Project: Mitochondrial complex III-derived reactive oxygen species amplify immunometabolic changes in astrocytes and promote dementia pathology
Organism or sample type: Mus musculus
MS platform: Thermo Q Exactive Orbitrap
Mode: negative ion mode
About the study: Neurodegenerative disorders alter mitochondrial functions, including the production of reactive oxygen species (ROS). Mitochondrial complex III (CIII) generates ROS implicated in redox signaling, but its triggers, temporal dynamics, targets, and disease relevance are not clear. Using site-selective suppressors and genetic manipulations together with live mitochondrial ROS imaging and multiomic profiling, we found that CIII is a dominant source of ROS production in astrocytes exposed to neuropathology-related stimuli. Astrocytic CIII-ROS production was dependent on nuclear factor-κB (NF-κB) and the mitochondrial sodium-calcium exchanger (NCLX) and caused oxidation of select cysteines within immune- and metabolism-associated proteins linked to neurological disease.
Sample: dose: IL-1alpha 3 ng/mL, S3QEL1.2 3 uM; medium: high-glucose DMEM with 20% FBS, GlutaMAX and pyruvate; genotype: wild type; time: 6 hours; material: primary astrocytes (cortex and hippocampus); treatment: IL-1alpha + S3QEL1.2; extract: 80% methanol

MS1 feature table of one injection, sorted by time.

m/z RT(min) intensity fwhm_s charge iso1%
404.024 12.02 9.0e4 6 - -
405.091 12.02 9.0e4 9 - -
189.052 12.02 8.8e4 11 - -
276.039 12.02 8.3e4 16 - -
438.101 12.02 6.8e4 9 - -
285.018 12.02 6.5e4 13 - -
344.971 12.02 6.4e4 9 - -
375.015 12.02 6.4e4 9 - -
101.061 12.02 5.9e4 41 - -
246.017 12.02 5.8e4 22 - -
466.167 12.02 5.7e4 6 - -
249.983 12.02 5.3e4 11 - -
215.067 12.02 4.9e4 5 - -
250.980 12.02 4.0e4 6 - -
362.079 12.02 3.9e4 6 - -
142.025 12.02 3.9e4 18 - -
305.046 12.02 3.5e4 10 - -
161.035 12.02 2.9e4 20 - -
193.035 12.04 2.3e5 17 - -
261.038 12.04 2.2e5 9 - -
351.047 12.04 2.1e5 12 - -
268.983 12.04 1.8e5 11 - -
373.029 12.04 1.7e5 10 - -
80.975 12.04 1.1e5 12 - -
154.928 12.04 9.2e4 21 - -
393.073 12.04 8.0e4 6 - -
245.033 12.04 5.4e4 27 - -
210.016 12.04 5.0e4 10 - -
419.053 12.04 5.0e4 21 - -
640.143 12.04 4.7e4 5 - -
402.986 12.04 4.0e4 6 - -
382.042 12.06 3.0e5 9 - -
219.978 12.06 1.4e5 12 - -
329.987 12.06 1.1e5 16 - -
267.988 12.06 1.1e5 12 - -
313.044 12.06 9.5e4 9 - -
175.038 12.06 9.1e4 10 - -
250.973 12.06 8.4e4 6 - -
126.056 12.06 7.9e4 53 - -
584.066 12.06 7.7e4 7 - -
338.109 12.06 7.0e4 9 - -
319.037 12.06 5.7e4 11 - -
314.013 12.06 5.5e4 13 - -
189.040 12.06 4.9e4 20 - -
885.547 12.06 4.9e4 30 - -
103.004 12.06 4.9e4 18 - -
236.929 12.06 4.5e4 10 - -
465.028 12.06 4.4e4 9 - -
351.969 12.06 3.6e4 13 - -
106.041 12.06 2.8e4 13 - -
253.050 12.08 3.1e5 10 - -
346.054 12.08 2.5e5 9 - -
288.006 12.08 2.4e5 10 - -
156.030 12.08 2.1e5 22 - -
158.952 12.08 1.4e5 11 - -
517.112 12.08 1.1e5 12 - -
210.039 12.08 8.2e4 10 - -
144.012 12.08 5.1e4 11 - -
593.077 12.08 4.9e4 6 - -
444.113 12.08 3.6e4 6 - -
113.061 12.08 3.4e4 13 - -
152.046 12.08 2.8e4 11 - -
177.040 12.10 3.8e5 409 - -
120.981 12.10 3.7e5 10 - -
289.995 12.10 1.7e5 9 - -
291.083 12.10 1.7e5 7 - -
503.999 12.10 1.2e5 9 - -
843.135 12.10 1.1e5 7 - -
562.083 12.10 1.0e5 9 - -
865.117 12.10 7.7e4 7 - -
309.953 12.10 6.0e4 7 - -
201.017 12.10 5.8e4 9 - -
311.977 12.10 5.7e4 10 - -
432.095 12.10 5.4e4 9 - -
240.018 12.10 5.3e4 11 - -
499.042 12.10 4.5e4 6 - -
773.118 12.10 4.5e4 5 - -
138.056 12.10 3.5e4 17 - -
443.046 12.12 3.9e5 11 1 9
654.083 12.12 2.0e5 9 - -
211.025 12.12 1.4e5 10 - -
519.040 12.12 1.2e5 11 - -
292.019 12.12 7.7e4 12 - -
659.039 12.12 7.5e4 13 - -
676.063 12.12 5.8e4 9 - -
370.054 12.12 5.7e4 7 - -
501.030 12.12 5.0e4 7 - -
387.071 12.12 4.3e4 9 - -
481.030 12.12 4.0e4 7 - -
730.076 12.12 3.7e4 5 - -
216.051 12.12 3.6e4 13 - -
150.019 12.12 3.4e4 11 - -
216.013 12.12 3.3e4 11 - -
169.025 12.12 3.1e4 10 - -
149.994 12.12 3.0e4 9 - -
323.028 12.14 2.7e5 11 - -
637.058 12.14 2.3e5 10 1 19
508.012 12.14 9.6e4 15 - -
322.044 12.14 6.0e4 13 - -
87.045 12.14 4.7e4 27 - -
541.024 12.14 4.5e4 12 - -
247.984 12.14 4.2e4 7 - -
848.092 12.14 4.2e4 5 - -
92.025 12.14 3.0e4 12 - -
130.014 12.14 2.9e4 6 - -
824.175 12.16 5.2e4 6 - -
135.031 12.16 4.0e4 17 - -
239.140 12.16 3.0e4 6 - -
140.072 12.16 2.8e4 7 - -
243.027 12.18 1.1e5 12 - -
184.001 12.18 7.9e4 10 - -
153.019 12.18 4.5e4 43 - -
204.070 12.18 4.4e4 5 - -
344.038 12.18 3.7e4 5 - -
234.062 12.18 3.3e4 7 - -
246.968 12.20 1.9e5 5 - -
839.091 12.20 1.7e5 6 - -
817.110 12.20 1.3e5 7 - -
684.050 12.20 1.2e5 6 - -
112.052 12.20 8.2e4 16 - -
370.081 12.20 7.0e4 7 - -
324.945 12.20 6.3e4 5 - -
201.052 12.20 6.2e4 9 - -
628.055 12.22 4.0e5 6 1 19
497.101 12.22 3.2e5 15 1 20
99.006 12.22 1.7e5 68 - -
183.041 12.22 1.5e5 9 - -
307.151 12.22 1.5e5 10 - -
417.037 12.22 1.5e5 5 - -
335.157 12.22 1.2e5 11 - -
344.022 12.22 1.2e5 7 - -
151.521 12.22 1.1e5 7 - -
362.031 12.22 1.1e5 6 - -
363.983 12.22 7.9e4 5 - -
341.004 12.22 5.1e4 9 - -
349.026 12.22 5.1e4 9 - -
195.041 12.22 4.9e4 9 - -
291.027 12.22 4.6e4 34 - -
261.109 12.22 3.6e4 7 - -
121.041 12.22 3.4e4 15 - -
137.003 12.22 3.3e4 9 - -
360.016 12.24 3.4e5 5 - -
726.033 12.24 2.0e5 5 - -
268.916 12.24 7.0e4 5 - -
186.041 12.24 6.3e4 16 - -
219.062 12.24 5.4e4 6 - -
239.034 12.24 5.1e4 7 - -
387.117 12.24 5.0e4 9 - -
172.061 12.24 3.0e4 6 - -
129.092 12.24 2.9e4 9 - -
345.016 12.26 3.4e5 5 - -
257.033 12.26 2.5e5 11 - -
268.983 12.26 2.4e5 5 - -
704.051 12.26 1.5e5 4 - -
257.007 12.26 1.2e5 5 - -
121.031 12.26 6.9e4 26 - -
227.015 12.26 4.3e4 15 - -
135.020 12.26 4.0e4 23 - -
135.945 12.28 2.7e5 6 - -
358.000 12.28 2.1e5 5 - -
197.894 12.28 1.9e5 7 - -
503.959 12.28 1.7e5 6 - -
178.884 12.28 1.6e5 6 - -
289.991 12.28 1.0e5 13 - -
96.994 12.30 3.4e5 5 - -
237.989 12.30 2.8e5 6 - -
241.059 12.30 2.4e5 11 - -
523.998 12.30 1.9e5 6 - -
534.804 12.30 1.4e5 7 - -
652.755 12.30 8.7e4 5 - -
202.072 12.32 2.0e5 18 - -
79.966 12.32 1.9e5 6 - -
404.053 12.32 1.7e5 7 - -
96.963 12.34 4.6e5 5 - -
140.976 12.34 3.7e5 17 - -
184.986 12.34 3.4e5 8 - -
80.963 12.34 2.8e5 20 - -
123.009 12.34 2.4e5 105 - -
338.988 12.34 1.9e5 8 - -
537.742 12.34 9.4e4 17 - -
840.306 12.34 7.4e4 11 - -
77.884 12.34 6.5e4 19 - -
73.232 12.36 3.6e5 16 - -
264.952 12.36 3.4e5 19 - -
173.009 12.36 9.0e4 8 - -
198.917 12.38 3.0e5 35 - -
880.781 12.38 2.5e5 7 - -
277.033 12.38 2.4e5 19 - -
314.893 12.38 1.9e5 16 - -
166.014 12.38 1.2e5 7 - -
189.051 12.38 9.3e4 19 - -
146.028 12.40 4.5e5 12 - -
192.014 12.40 2.6e5 11 - -
490.880 12.40 1.7e5 10 - -
445.052 12.42 3.0e5 13 - -
276.937 12.42 2.5e5 19 - -
96.982 12.42 1.6e5 17 - -
158.922 12.42 1.3e5 17 - -
73.215 12.42 8.4e4 18 - -
238.981 12.44 3.1e5 28 - -
